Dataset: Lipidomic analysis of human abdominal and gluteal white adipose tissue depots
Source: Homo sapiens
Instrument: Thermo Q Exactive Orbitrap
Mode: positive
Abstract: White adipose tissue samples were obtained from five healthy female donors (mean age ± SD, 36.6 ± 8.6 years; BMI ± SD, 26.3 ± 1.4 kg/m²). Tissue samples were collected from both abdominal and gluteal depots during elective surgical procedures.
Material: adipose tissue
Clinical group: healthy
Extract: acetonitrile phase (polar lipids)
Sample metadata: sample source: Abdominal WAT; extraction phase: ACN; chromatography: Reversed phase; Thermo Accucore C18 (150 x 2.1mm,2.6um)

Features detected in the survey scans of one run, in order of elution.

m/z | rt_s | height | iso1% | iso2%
286.2018 | 16 | 2.4e4 | - | -
418.3172 | 19 | 2.3e4 | - | -
590.4277 | 22 | 2.2e4 | - | -
624.4450 | 24 | 2.9e4 | - | -
257.1004 | 24 | 2.6e4 | - | -
286.8470 | 24 | 2.0e4 | - | -
300.8443 | 27 | 2.3e4 | - | -
434.8540 | 27 | 2.2e4 | - | -
385.2954 | 27 | 2.2e4 | - | -
531.4095 | 30 | 2.7e4 | - | -
497.4254 | 30 | 2.6e4 | - | -
252.2040 | 30 | 2.6e4 | - | -
300.2621 | 30 | 2.6e4 | - | -
470.8531 | 32 | 2.9e4 | - | -
262.9263 | 32 | 2.4e4 | - | -
874.7875 | 32 | 2.4e4 | - | -
542.4085 | 32 | 2.0e4 | - | -
388.3062 | 35 | 2.7e4 | - | -
452.2346 | 35 | 2.6e4 | - | -
323.1853 | 35 | 2.3e4 | - | -
337.2742 | 38 | 2.3e4 | - | -
344.2992 | 40 | 2.2e4 | - | -
267.1709 | 45 | 6.4e5 | - | -
420.8853 | 45 | 5.8e5 | - | -
374.2540 | 45 | 4.6e5 | - | -
328.2483 | 45 | 3.7e5 | - | -
342.2278 | 45 | 2.8e5 | - | -
344.2434 | 45 | 2.4e5 | - | -
498.9017 | 48 | 4.3e5 | - | -
349.3216 | 48 | 3.7e5 | - | -
294.9392 | 48 | 3.1e5 | - | -
344.2075 | 48 | 2.8e5 | - | -
357.3115 | 48 | 1.9e5 | - | -
414.3372 | 51 | 6.0e5 | - | -
284.2211 | 51 | 3.5e5 | - | -
358.2589 | 51 | 2.6e5 | - | -
315.1789 | 51 | 2.1e5 | - | -
356.2796 | 51 | 2.1e5 | - | -
357.2151 | 53 | 6.1e5 | 68 | -
324.2901 | 53 | 4.8e5 | - | -
